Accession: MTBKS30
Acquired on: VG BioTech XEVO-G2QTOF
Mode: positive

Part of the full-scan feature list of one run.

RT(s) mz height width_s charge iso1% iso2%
440 195.988 1.3e2 3 - - -
440 130.005 2.1e2 7 - - -
440 169.085 1.4e2 3 - - -
440 91.504 2.3e2 1 - - -
440 139.987 2.2e2 2 - - -
440 147.928 1.5e2 1 - - -
440 293.214 1.8e2 1 - - -
441 211.169 1.4e2 4 - - -
441 199.164 1.4e2 2 - - -
441 167.147 1.2e2 2 - - -
441 102.034 1.9e2 1 - - -
441 156.992 1.2e2 3 - - -
442 130.049 1.5e2 5 - - -
443 110.018 2.6e2 3 - - -
443 223.986 2.4e2 3 - - -
443 181.161 1.4e2 3 - - -
443 147.932 1.6e2 3 - - -
443 167.141 1.3e2 2 - - -
443 171.145 1.3e2 3 - - -
444 453.263 2.0e2 3 - - -
444 311.202 3.6e2 3 - - -
444 267.177 3.4e2 4 - - -
445 253.214 2.3e2 7 - - -
445 130.970 1.3e2 2 - - -
445 140.995 1.3e2 2 - - -
445 110.021 2.1e2 9 - - -
445 293.196 1.3e2 2 - - -
445 199.171 2.2e2 6 - - -
445 102.014 1.2e2 2 - - -
445 436.249 2.1e2 2 - - -
446 535.240 2.3e2 1 1 32 -
446 149.933 2.0e2 1 - - -
446 251.196 2.0e2 2 - - -
446 158.003 3.5e2 7 - - -
446 163.036 1.5e2 3 - - -
447 261.055 3.7e2 2 - - -
447 245.078 3.9e2 3 - - -
447 181.041 2.1e2 4 - - -
447 580.310 1.8e2 3 - - -
447 435.259 1.3e2 2 - - -
448 113.016 3.1e2 3 - - -
448 188.956 2.8e2 2 - - -
448 130.967 1.3e2 3 - - -
448 148.058 1.3e2 6 - - -
449 156.991 2.0e2 8 - - -
449 102.034 1.8e2 6 - - -
449 519.243 1.3e2 2 - - -
449 186.953 1.5e2 8 - - -
450 190.961 2.0e2 5 - - -
450 169.978 1.9e2 8 - - -
451 387.177 3.6e2 3 - - -
451 110.020 2.6e2 5 - - -
451 112.520 1.9e2 7 - - -
451 91.505 1.8e2 10 - - -
452 128.952 2.0e2 3 - - -
452 90.504 3.1e2 4 - - -
452 195.993 1.9e2 2 - - -
452 149.931 1.7e2 6 - - -
452 171.994 1.4e2 4 - - -
452 131.534 1.4e2 4 - - -
453 113.020 1.4e2 4 - - -
453 182.961 1.7e2 6 - - -
453 251.202 1.5e2 4 - - -
453 184.986 3.9e2 3 - - -
454 316.283 2.8e2 4 - - -
454 199.172 2.0e2 1 - - -
454 130.965 1.6e2 2 - - -
454 496.278 1.3e2 2 - - -
454 171.143 1.8e2 2 - - -
454 158.002 3.9e2 3 - - -
454 185.151 1.6e2 4 - - -
454 142.124 1.6e2 2 - - -
455 113.014 2.0e2 6 - - -
455 580.338 1.8e2 4 - - -
455 153.126 1.9e2 2 - - -
455 316.289 2.1e2 2 - - -
455 269.213 1.7e2 4 - - -
455 674.370 2.2e2 1 - - -
455 223.988 2.1e2 1 - - -
455 171.148 1.6e2 4 - - -
455 147.929 1.5e2 3 - - -
455 185.157 1.3e2 2 - - -
456 139.990 2.0e2 1 - - -
456 497.263 2.8e2 4 - - -
456 141.128 1.2e2 2 - - -
456 188.956 1.8e2 1 - - -
456 131.531 1.6e2 3 - - -
457 149.931 1.8e2 2 - - -
457 130.968 1.6e2 1 - - -
457 181.156 1.5e2 1 - - -
457 269.204 1.2e2 2 - - -
457 158.000 3.4e2 2 - - -
457 171.143 1.5e2 1 - - -
457 111.517 1.3e2 1 - - -
457 94.047 1.4e2 3 - - -
457 532.311 1.3e2 1 - - -
457 140.995 1.2e2 5 - - -
458 158.960 3.8e2 4 - - -
458 242.288 1.4e2 2 - - -
458 497.279 2.8e2 2 - - -
458 251.199 1.6e2 5 - - -
458 130.003 1.4e2 3 - - -
458 186.987 1.5e2 2 - - -
459 213.184 1.4e2 3 - - -
459 110.021 2.5e2 5 - - -
459 91.502 1.8e2 5 - - -
459 223.985 1.5e2 1 - - -
459 281.252 1.4e2 1 - - -
459 188.956 1.8e2 3 - - -
459 195.992 1.8e2 2 - - -
459 185.154 1.7e2 2 - - -
459 142.122 1.6e2 2 - - -
460 185.149 1.5e2 2 - - -
460 156.988 2.0e2 1 - - -
461 169.977 1.9e2 8 - - -
461 307.161 1.5e2 1 - - -
461 111.520 2.7e2 6 - - -
461 182.960 1.8e2 5 - - -
461 435.258 1.4e2 2 - - -
461 130.048 1.6e2 4 - - -
461 128.951 1.5e2 6 - - -
461 179.106 1.3e2 4 - - -
463 147.931 1.6e2 3 - - -
463 131.531 1.5e2 7 - - -
463 269.209 2.4e2 2 - - -
463 163.039 2.3e2 4 - - -
463 141.982 1.3e2 3 - - -
463 511.196 3.5e2 4 - - -
463 143.040 1.9e2 2 - - -
463 165.984 1.3e2 3 - - -
464 223.990 1.5e2 5 - - -
464 139.987 3.3e2 2 - - -
464 130.050 2.2e2 5 - - -
464 102.033 1.3e2 3 - - -
464 112.517 1.8e2 2 - - -
464 113.018 2.8e2 1 - - -
464 223.986 1.9e2 2 - - -
464 91.507 1.3e2 1 - - -
465 188.956 1.9e2 5 - - -
465 199.169 2.0e2 1 - - -
465 91.503 1.5e2 1 - - -
466 172.174 1.5e2 2 - - -
466 251.199 1.7e2 4 - - -
466 130.009 1.9e2 4 - - -
466 169.973 1.4e2 3 - - -
466 148.060 1.6e2 3 - - -
466 281.241 1.4e2 1 - - -
467 269.213 2.3e2 2 - - -
467 195.995 1.9e2 3 - - -
467 186.954 1.8e2 4 - - -
467 181.157 1.6e2 3 - - -
467 197.149 1.6e2 2 - - -
467 156.988 1.6e2 2 - - -
467 186.957 1.6e2 3 - - -
467 171.147 1.6e2 3 - - -
467 433.238 1.4e2 2 - - -
468 110.019 2.9e2 10 - - -
468 169.087 1.2e2 3 - - -
468 158.003 4.0e2 18 - - -
468 213.185 1.9e2 2 - - -
468 111.525 1.6e2 2 - - -
469 90.507 2.9e2 2 - - -
469 165.982 1.4e2 2 - - -
469 91.503 2.6e2 2 - - -
469 182.962 1.4e2 2 - - -
469 169.976 1.3e2 5 - - -
470 158.000 3.3e2 1 - - -
470 307.172 1.6e2 1 - - -
470 223.992 1.2e2 5 - - -
470 281.245 2.8e2 10 - - -
471 186.980 2.2e2 8 - - -
471 188.958 1.8e2 2 - - -
471 186.953 1.3e2 3 - - -
471 128.949 1.7e2 2 - - -
471 213.188 1.8e2 4 - - -
471 293.211 1.5e2 3 - - -
472 318.298 1.8e2 3 - - -
472 153.127 1.5e2 2 - - -
472 131.533 1.4e2 6 - - -
473 91.504 2.4e2 3 - - -
473 141.983 1.9e2 7 - - -
474 140.993 2.3e2 3 - - -
474 295.228 1.4e2 2 - - -
474 112.519 2.0e2 1 - - -
474 130.007 2.2e2 6 - - -
474 251.199 2.1e2 5 - - -
474 156.991 2.1e2 2 - - -
474 223.991 1.8e2 4 - - -
475 213.184 1.8e2 2 - - -
475 188.962 1.3e2 2 - - -
475 186.955 2.1e2 2 - - -
475 199.168 1.8e2 7 - - -
475 181.159 1.5e2 2 - - -
475 139.984 3.0e2 2 - - -
476 149.930 1.6e2 3 - - -
476 141.961 1.3e2 1 - - -
476 112.516 1.8e2 2 - - -
476 182.962 1.7e2 2 - - -
476 181.155 1.4e2 3 - - -
476 112.519 1.6e2 1 - - -
